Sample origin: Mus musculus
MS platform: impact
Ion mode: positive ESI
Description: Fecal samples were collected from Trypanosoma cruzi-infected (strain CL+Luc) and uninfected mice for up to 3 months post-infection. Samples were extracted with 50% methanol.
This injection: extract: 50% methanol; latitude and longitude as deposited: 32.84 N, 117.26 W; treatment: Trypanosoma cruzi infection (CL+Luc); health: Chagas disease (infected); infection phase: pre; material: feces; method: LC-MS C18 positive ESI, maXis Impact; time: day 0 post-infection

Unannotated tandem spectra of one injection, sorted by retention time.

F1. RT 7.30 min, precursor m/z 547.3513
**++++, >60%** 547.3491
**+, <5%** 103.0458; 117.0978; 131.0768; 157.1273; 175.1384; 184.0801; 186.1275; 233.1845; 317.1587; 375.1985; 433.2515; 487.2816; 488.3016; 491.2901; 511.3388; 511.8400; 512.3380; 518.3459; 518.8480; 545.2854; 545.3515

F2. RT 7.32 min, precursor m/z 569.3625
**++++, >60%** 569.3621
**+, <5%** 103.0462; 103.0812; 117.0968; 131.0773; 137.1014; 142.9442; 165.0975; 175.1377; 233.1807; 331.2139; 361.1865; 389.2560; 419.2271; 477.2733; 487.3306; 533.3543; 533.8499; 535.3057; 540.3571; 540.8579; 567.2715

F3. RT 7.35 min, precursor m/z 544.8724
**++++, >60%** 375.2030; 433.2425; 487.2915; 511.3372; 518.8480; 543.3109; 543.3682
**+++, 25-60%** 95.0921; 103.0434; 117.0965; 175.1387; 255.1613; 297.1730; 317.1640; 341.3126; 491.2870; 511.8402; 518.3441; 519.3398; 524.3893; 542.3054; 542.3734

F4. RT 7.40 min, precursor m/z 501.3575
**++++, >60%** 501.3578
**++, 5-25%** 499.3422; 499.3766
**+, <5%** 81.0775; 147.1237; 165.0964; 166.0958; 208.1016; 457.2792; 467.3100; 467.8137; 468.3165; 498.3289; 498.3618

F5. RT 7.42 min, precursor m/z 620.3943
**++++, >60%** 620.3950
**++, 5-25%** 131.0760; 584.3861; 584.8850
**+, <5%** 103.0437; 103.0803; 115.0843; 117.0981; 165.0978; 175.1388; 255.1572; 313.2065; 321.2464; 327.1788; 371.2191; 403.2342; 405.2120; 585.3829; 591.3917; 591.8897; 617.4000; 618.4141

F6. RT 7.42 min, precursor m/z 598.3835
**++++, >60%** 598.3829
**++, 5-25%** 562.3734; 562.8712
**+, <5%** 103.0832; 117.0990; 131.0762; 135.1246; 145.1073; 175.1396; 233.1814; 261.2265; 277.2231; 291.2215; 299.2631; 361.1827; 371.2369; 447.2926; 563.3792; 570.3817; 593.3533; 595.3873; 596.3748

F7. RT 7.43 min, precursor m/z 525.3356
**++++, >60%** 184.0788; 525.3353
**++, 5-25%** 104.1141; 142.9443; 185.0813; 341.3081; 483.3882; 496.3311; 523.3301
**+, <5%** 86.1041; 89.0683; 125.0062; 258.1118; 389.2231; 456.3459; 489.8176; 496.8417; 506.3622

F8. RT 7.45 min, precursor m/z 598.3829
**++++, >60%** 598.3821
**+, <5%** 87.0514; 99.0888; 103.0470; 103.0811; 117.0973; 131.0754; 175.1387; 233.1790; 303.1466; 361.1855; 371.2429; 419.2250; 457.3315; 535.3049; 562.3709; 562.8726; 563.3801; 569.3807; 569.8845; 593.3617; 596.3762

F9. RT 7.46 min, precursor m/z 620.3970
**++++, >60%** 620.3956
**+, <5%** 87.0524; 99.0881; 103.0439; 117.0981; 131.0764; 133.0903; 157.1286; 165.0945; 175.1374; 321.2457; 347.1668; 371.2446; 389.2525; 405.2107; 463.2492; 584.3854; 584.8823; 585.3907; 591.3807; 591.8969; 617.4165

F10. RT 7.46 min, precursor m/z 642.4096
**++++, >60%** 642.4091
**++, 5-25%** 165.0963; 469.3672
**+, <5%** 117.0966; 131.0769; 175.1368; 199.0286; 215.1447; 333.1640; 389.2549; 391.1992; 470.3724; 507.2774; 565.3160; 606.4012; 606.9005; 607.4023; 613.4056; 613.9062; 614.4179; 623.3654; 639.4330

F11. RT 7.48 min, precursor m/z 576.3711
**++++, >60%** 576.3699
**+, <5%** 87.0520; 103.0484; 103.0824; 117.0968; 131.0763; 157.1260; 175.1399; 214.0863; 276.0681; 317.1583; 375.1999; 389.2525; 433.2411; 491.2925; 540.3608; 540.8580; 547.3629; 547.8731; 550.3326; 573.3708; 574.3856

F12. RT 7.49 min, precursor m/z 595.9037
**++++, >60%** 419.2272; 562.3732; 569.3762
**+++, 25-60%** 103.0471; 115.0828; 117.0968; 131.0759; 157.1091; 175.1382; 233.1767; 255.1627; 303.1501; 361.1863; 477.2706; 535.3146; 562.8692; 569.8831; 592.3793; 592.8994; 593.3535
**++, 5-25%** 563.3796; 594.3321

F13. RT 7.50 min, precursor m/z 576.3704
**++++, >60%** 576.3690
**+, <5%** 99.0853; 103.0463; 115.0833; 117.0979; 175.1379; 226.0849; 234.0577; 276.0701; 277.0747; 317.1606; 371.2445; 375.2020; 433.2452; 491.2813; 540.3614; 540.8583; 547.3657; 547.8714; 548.3691; 549.3274; 573.3636

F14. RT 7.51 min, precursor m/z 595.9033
**++++, >60%** 99.0879; 117.0976; 175.1389; 477.2677; 569.3724; 592.3971
**+++, 25-60%** 103.0462; 131.0774; 157.1279; 266.0822; 313.2040; 389.2521; 419.2296; 420.2266; 447.3043; 462.2774; 535.3114; 536.3148; 562.3701; 592.8903; 593.3522; 594.3782

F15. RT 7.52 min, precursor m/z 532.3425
**++++, >60%** 532.3409
**+++, 25-60%** 496.3333; 496.8363
**++, 5-25%** 131.0755; 497.3396
**+, <5%** 139.0826; 497.8287; 530.3536

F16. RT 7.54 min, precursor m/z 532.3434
**++++, >60%** 532.3434
**+++, 25-60%** 496.3337
**++, 5-25%** 131.0764; 496.8329; 497.3385; 497.8402; 505.3288
**+, <5%** 117.0944; 259.1393; 467.3201

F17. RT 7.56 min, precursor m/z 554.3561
**++++, >60%** 554.3580
**++, 5-25%** 525.3571
**+, <5%** 81.0387; 89.0665; 117.0610; 117.0989; 142.9483; 175.1376; 331.1815; 447.2543; 505.3056; 518.3475; 525.8563; 526.3589; 552.3496

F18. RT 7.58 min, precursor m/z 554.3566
**++++, >60%** 554.3571
**++, 5-25%** 525.3578
**+, <5%** 81.0774; 95.0925; 99.0869; 107.0924; 117.0586; 117.0979; 145.0906; 175.1356; 223.1168; 313.2784; 331.1693; 389.2170; 447.2555; 505.2979; 525.8535; 526.3521

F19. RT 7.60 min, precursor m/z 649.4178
**++++, >60%** 649.4165
**++, 5-25%** 131.0752; 613.4042; 613.9081
**+, <5%** 103.0441; 103.0820; 117.0979; 175.1407; 259.1427; 279.2329; 313.1981; 471.3735; 603.4078; 614.4117; 620.4105; 620.9188; 646.4495; 647.4276

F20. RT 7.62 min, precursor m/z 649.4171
**++++, >60%** 649.4161
**+, <5%** 81.0399; 87.0517; 117.0980; 131.0772; 157.1268; 175.1400; 233.1800; 291.2136; 313.2116; 613.4072; 613.9099; 620.4014; 637.3814; 647.3459; 647.4385

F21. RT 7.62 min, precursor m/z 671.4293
**++++, >60%** 671.4304
**+, <5%** 89.0663; 99.0889; 103.0444; 117.0967; 131.0785; 157.1251; 175.1398; 233.1781; 255.1617; 331.2074; 391.1961; 447.2881; 455.3524; 507.2788; 623.3683; 635.4179; 635.9243; 642.4290; 642.9232; 643.4369; 669.4437

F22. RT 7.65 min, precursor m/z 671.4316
**++++, >60%** 671.4297
**+, <5%** 87.0500; 103.0470; 117.0979; 157.1100; 157.1290; 158.0829; 175.1405; 186.1317; 233.1787; 333.1582; 348.2909; 389.2588; 391.1986; 447.2989; 449.2398; 565.3221; 623.3608; 635.3940; 642.4264; 642.9464; 669.3692

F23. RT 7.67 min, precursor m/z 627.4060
**++++, >60%** 627.4036
**+, <5%** 99.0861; 103.0454; 117.0979; 131.0774; 157.1095; 157.1286; 175.1359; 186.1298; 233.1798; 255.1625; 361.1875; 389.2472; 419.2305; 429.2838; 477.2695; 535.3127; 591.3952; 591.8907; 593.3473; 598.4068; 598.9063

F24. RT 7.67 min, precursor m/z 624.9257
**++++, >60%** 175.1399; 622.0293
**+++, 25-60%** 87.0509; 117.0981; 233.1788; 361.1869; 535.3156; 593.3652; 598.4042; 621.4103
**++, 5-25%** 103.0466; 142.9450; 165.0946; 186.1304; 291.2281; 303.1429; 313.2046; 419.2299; 477.2683; 477.9961; 598.9092; 623.0302

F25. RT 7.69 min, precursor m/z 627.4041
**++++, >60%** 627.4033
**+, <5%** 59.0602; 81.0396; 103.0456; 115.0817; 117.0976; 175.1383; 186.1290; 233.1806; 303.1424; 313.2018; 331.2126; 361.1914; 389.2510; 419.2301; 477.2714; 535.3096; 536.3107; 593.3484; 598.4003; 598.9043; 599.4156

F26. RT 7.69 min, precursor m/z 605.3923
**++++, >60%** 605.3909
**++, 5-25%** 165.0970
**+, <5%** 99.0886; 103.0455; 108.0930; 113.0302; 117.0972; 131.0785; 166.1017; 175.1381; 313.2074; 375.1991; 429.2836; 431.3941; 432.3939; 433.2456; 505.3416; 549.3205; 569.3721; 576.3842; 576.8854; 603.4108

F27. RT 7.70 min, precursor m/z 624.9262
**++++, >60%** 621.4202; 622.0300
**+++, 25-60%** 99.0886; 103.0453; 117.0990; 142.9441; 175.1388; 186.1283; 233.1791; 361.1908; 419.2279; 477.2708; 540.0073; 593.3530; 598.4002; 622.4214
**++, 5-25%** 115.0812; 535.3114; 591.3935; 598.9055; 621.9220; 623.0359

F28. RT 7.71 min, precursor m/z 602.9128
**++++, >60%** 165.0966
**+++, 25-60%** 117.0972; 175.1374; 433.2385; 491.2837; 576.3868; 599.3976
**++, 5-25%** 87.0521; 103.0464; 131.0746; 157.1302; 229.0441; 233.1843; 299.1472; 323.1947; 331.2057; 375.2051; 389.2501; 415.2433; 486.2652; 549.3176; 576.8857

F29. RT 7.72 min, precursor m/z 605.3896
**++++, >60%** 605.3905
**++, 5-25%** 165.0973
**+, <5%** 87.0528; 99.0885; 103.0456; 117.0983; 131.0778; 166.1007; 175.1392; 317.1569; 375.1999; 389.2525; 431.3882; 433.2432; 491.2861; 547.7092; 549.3190; 569.3807; 576.3865; 576.8906; 602.4105; 603.3817

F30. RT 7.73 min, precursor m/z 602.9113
**++++, >60%** 117.0975; 165.0965; 175.1390; 433.2392
**+++, 25-60%** 103.0452; 115.0819; 491.2762; 569.3821; 576.3909; 599.9022; 601.3555
**++, 5-25%** 87.0508; 157.1091; 247.0446; 317.1649; 331.2129; 375.2023; 447.2930; 505.3296; 576.8943; 577.3981; 599.4047

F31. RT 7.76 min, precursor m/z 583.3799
**++++, >60%** 583.3771
**+, <5%** 117.0972; 145.0948; 175.1381; 339.2952; 371.2367; 389.2230; 528.3555; 547.3638; 554.3747; 554.8829; 555.3768

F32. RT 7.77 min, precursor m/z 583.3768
**++++, >60%** 583.3768
**++, 5-25%** 117.0990
**+, <5%** 87.0484; 117.0606; 123.0853; 131.0779; 133.1096; 175.1395; 313.2036; 389.2190; 447.2575; 505.3026; 547.3687; 554.3769; 554.8710; 558.0336; 581.3799

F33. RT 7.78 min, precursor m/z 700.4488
**++++, >60%** 700.4515
**++, 5-25%** 131.0765; 175.1413; 229.1576; 306.2817; 664.4286; 664.9363
**+, <5%** 103.0848; 117.0952; 305.2054

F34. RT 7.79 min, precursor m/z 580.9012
**++++, >60%** 554.3718
**+++, 25-60%** 339.2946; 579.3551
**++, 5-25%** 79.0732; 131.0761; 142.9478; 145.0900; 175.1390; 389.2173; 447.2517; 554.8730; 577.8932

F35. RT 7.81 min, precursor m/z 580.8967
**++++, >60%** 554.3729
**+++, 25-60%** 117.0979; 175.1390; 339.2924; 447.2566; 554.8860; 577.3849
**++, 5-25%** 131.0787; 205.1637; 331.1722; 505.2962; 577.8948

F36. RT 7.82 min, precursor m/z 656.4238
**++++, >60%** 656.4232
**++, 5-25%** 117.0969; 131.0774; 620.4205; 620.9151
**+, <5%** 115.0787; 233.1768; 621.4137; 653.3826

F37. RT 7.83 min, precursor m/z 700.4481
**++++, >60%** 700.4515
**+, <5%** 117.0987; 133.0916; 161.1329; 175.1394; 186.1297; 235.1250; 306.2834; 389.2584; 390.2539; 391.1935; 447.2963; 449.2298; 565.3210; 623.3585; 671.4453; 671.9477; 681.3958

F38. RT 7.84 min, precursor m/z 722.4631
**++++, >60%** 722.4634
**++, 5-25%** 117.0978; 175.1379
**+, <5%** 103.0473; 131.0758; 157.1092; 186.1312; 187.1201; 233.1790; 308.2977; 319.1336; 377.1761; 389.2532; 493.2655; 609.3453; 627.4691; 645.4719; 667.4180; 668.3907; 693.4581; 719.4290; 719.5085

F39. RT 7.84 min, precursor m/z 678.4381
**++++, >60%** 678.4377
**+, <5%** 99.0849; 115.0808; 117.0985; 131.0765; 165.0988; 175.1379; 233.1796; 255.1607; 313.2043; 347.1682; 642.4260; 642.9263; 649.4309; 675.4388; 676.4676

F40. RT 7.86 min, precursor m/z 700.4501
**++++, >60%** 700.4507
**+, <5%** 87.0519; 99.0890; 103.0444; 117.0965; 133.0923; 157.1277; 175.1364; 186.1311; 233.1799; 306.2833; 333.1570; 371.2437; 391.1973; 449.2410; 505.3386; 565.3192; 566.3168; 623.3574; 664.4222; 671.4482; 681.4099

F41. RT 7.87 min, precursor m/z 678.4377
**++++, >60%** 678.4371
**++, 5-25%** 117.0978
**+, <5%** 99.0878; 103.0493; 108.0923; 131.0771; 157.1115; 165.0943; 175.1387; 176.1412; 186.1314; 233.1800; 331.2097; 347.1746; 371.2431; 389.2590; 463.2537; 505.3309; 521.2918; 637.3831; 649.4393; 649.9482

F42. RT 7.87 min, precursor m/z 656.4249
**++++, >60%** 656.4250
**+, <5%** 99.0883; 103.0473; 108.0936; 117.0974; 131.0770; 157.1098; 175.1373; 186.1296; 233.1765; 314.2068; 361.1841; 419.2311; 477.2657; 535.3094; 593.3566; 620.4277; 627.4286; 627.9174; 628.4252; 653.3980; 653.4377

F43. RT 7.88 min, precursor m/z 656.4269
**++++, >60%** 656.4247
**+, <5%** 99.0881; 103.0480; 108.0937; 117.0967; 157.1068; 157.1259; 175.1392; 186.1323; 215.1493; 233.1820; 303.1450; 313.1987; 361.1846; 389.2525; 419.2225; 477.2698; 535.3174; 620.9099; 627.4187; 627.9233; 653.4144

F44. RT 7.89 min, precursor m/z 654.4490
**++++, >60%** 117.0978
**+++, 25-60%** 108.0911; 131.0762; 175.1407; 361.1933; 477.2699; 535.3126; 593.3555; 651.3979
**++, 5-25%** 87.0521; 99.0865; 115.0850; 157.1080; 186.1316; 313.1973; 371.2445; 621.4243; 627.4206; 627.9231; 628.4133; 650.9200; 652.4034

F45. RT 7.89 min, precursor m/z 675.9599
**++++, >60%** 117.0979; 175.1391; 672.4535
**+++, 25-60%** 87.0525; 103.0445; 133.0934; 157.1079; 157.1292; 186.1320; 233.1806; 389.2504; 405.2192; 447.3044; 463.2534; 637.3793; 649.4363; 672.9445
**++, 5-25%** 521.2954; 522.2931; 579.3414; 642.4144; 649.9308

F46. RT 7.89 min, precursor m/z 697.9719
**++++, >60%** 694.4618
**+++, 25-60%** 694.9644
**++, 5-25%** 99.0878; 117.0966; 131.0768; 133.0928; 157.1105; 175.1392; 233.1758; 235.1248; 306.2911; 333.1608; 391.1903; 623.3565; 672.4518; 681.4059; 693.9752; 695.4753; 695.9730; 696.4692

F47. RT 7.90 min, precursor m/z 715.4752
**++++, >60%** 715.4756
**++, 5-25%** 117.0982; 306.2823; 307.2871
**+, <5%** 131.0765; 157.1089; 175.1369; 177.1178; 186.1287; 233.1808; 308.2990; 313.1991; 389.2518; 421.2519; 595.3691; 653.4092; 667.3884; 678.4427; 678.9370; 711.4501; 711.9472; 713.4737

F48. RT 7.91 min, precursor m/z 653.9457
**++++, >60%** 117.0976
**+++, 25-60%** 103.0448; 147.0708; 175.1378; 233.1790; 361.1856; 419.2224; 477.2689; 627.4236; 627.9196; 650.4244; 651.3987
**++, 5-25%** 99.0867; 108.0919; 115.0803; 157.1084; 157.1281; 205.1125; 313.2016; 389.2624; 535.3103; 593.3459

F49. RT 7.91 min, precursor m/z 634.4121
**++++, >60%** 634.4122
**+, <5%** 99.0880; 103.0440; 115.0804; 117.0971; 157.1084; 175.1382; 179.1019; 199.0239; 233.1802; 353.2387; 375.2008; 389.2592; 433.2477; 434.2463; 491.2892; 549.3238; 598.3973; 605.3997; 631.3974; 632.4205; 632.4562

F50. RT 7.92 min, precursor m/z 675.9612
**++++, >60%** 117.0968; 672.4561
**+++, 25-60%** 115.0812; 175.1390; 233.1794; 405.2129; 463.2512; 649.9341; 672.9498; 673.4473
**++, 5-25%** 99.0868; 103.0461; 157.1113; 191.0959; 234.1824; 331.2164; 371.2491; 447.2936; 637.3666; 649.4330; 671.9533; 674.4476

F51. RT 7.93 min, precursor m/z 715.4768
**++++, >60%** 715.4740
**+++, 25-60%** 306.2833
**++, 5-25%** 117.0968; 131.0787; 157.1111; 175.1379; 233.1836; 307.2851; 678.4396
**+, <5%** 99.0873; 177.1189; 186.1299; 308.2972; 371.2450; 447.2953; 537.3320; 563.3961; 595.3641; 678.9394; 679.4528; 711.4476; 712.4574

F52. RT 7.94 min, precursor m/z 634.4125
**++++, >60%** 634.4116
**+, <5%** 87.0532; 99.0881; 103.0461; 117.0978; 157.1227; 161.0880; 175.1387; 186.1296; 199.0279; 313.2001; 353.2354; 371.2416; 375.2027; 389.2552; 433.2426; 491.2847; 549.3237; 598.9109; 605.4150; 605.9092; 607.3737

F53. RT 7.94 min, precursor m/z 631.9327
**++++, >60%** 117.0976; 175.1379
**+++, 25-60%** 87.0526; 103.0453; 161.0855; 233.1815; 353.2274; 375.2006; 389.2542; 433.2386; 491.2867; 549.3287; 605.4118; 605.9051; 628.3731
**++, 5-25%** 199.0216; 219.1254; 434.2423; 447.2966; 607.3633; 628.4257; 628.9257

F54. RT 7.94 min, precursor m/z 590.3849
**++++, >60%** 590.3849
**+++, 25-60%** 554.3709; 554.8760
**++, 5-25%** 131.0778; 175.1378; 555.3862; 555.8818; 587.4001
**+, <5%** 117.0986; 159.1247; 389.2539; 447.2906; 499.2958; 532.6792

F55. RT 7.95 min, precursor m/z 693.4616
**++++, >60%** 693.4603
**++, 5-25%** 131.0759; 656.4305; 656.9243; 690.4387; 691.4615
**+, <5%** 117.0980; 157.1071; 282.2836; 389.2561; 689.9351

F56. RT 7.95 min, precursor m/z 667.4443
**++++, >60%** 664.4203; 664.9183
**+++, 25-60%** 99.0876; 103.0466; 117.0965; 131.0750; 157.1263; 175.1403; 193.1207; 233.1788; 627.9129; 634.4135; 663.9137; 665.4232; 665.5009

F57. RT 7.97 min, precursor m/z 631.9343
**++++, >60%** 117.0976; 175.1399; 605.4089; 628.4278
**+++, 25-60%** 103.0463; 115.0817; 157.1090; 157.1269; 233.1818; 375.1985; 389.2519; 433.2501; 491.2900; 549.3302; 628.9209; 629.4080
**++, 5-25%** 313.2058

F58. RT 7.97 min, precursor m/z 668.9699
**++++, >60%** 634.4134; 667.4132
**+++, 25-60%** 117.0959; 131.0761; 133.0934; 634.9111
**++, 5-25%** 177.1215; 224.1380; 233.1841; 389.2565; 665.4447

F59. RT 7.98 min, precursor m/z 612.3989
**++++, >60%** 612.3988
**+, <5%** 117.0984; 175.1431; 389.2507; 583.3781

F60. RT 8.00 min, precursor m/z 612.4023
**++++, >60%** 612.3978
**+, <5%** 117.0976; 175.1398; 184.0815; 279.2386; 331.1803; 389.2137; 390.2504; 447.2632; 505.3140; 563.3340; 583.3950; 583.9002; 610.4022

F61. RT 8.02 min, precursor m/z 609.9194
**++++, >60%** 117.0981; 175.1388; 583.3972
**+++, 25-60%** 165.0968; 233.1814; 389.2244; 447.2575; 505.2950; 563.3372; 583.9067; 603.4162
**++, 5-25%** 157.1272; 331.1719; 331.2122; 584.3945; 606.4141; 606.7241; 607.3977

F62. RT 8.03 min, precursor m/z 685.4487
**++++, >60%** 685.4443
**++, 5-25%** 131.0780; 175.1390; 419.2294; 649.4418; 649.9340; 682.4476; 683.3915; 683.4277; 683.4789
**+, <5%** 117.0955; 625.4086

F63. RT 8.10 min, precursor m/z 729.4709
**++++, >60%** 729.4720
**++, 5-25%** 117.0968
**+, <5%** 99.0881; 115.0804; 133.0929; 157.1117; 175.1375; 186.1296; 233.1793; 291.2224; 313.1990; 331.2104; 333.1553; 389.2553; 391.1995; 449.2355; 507.2796; 565.3196; 623.3618; 681.4180; 700.4651; 727.4638
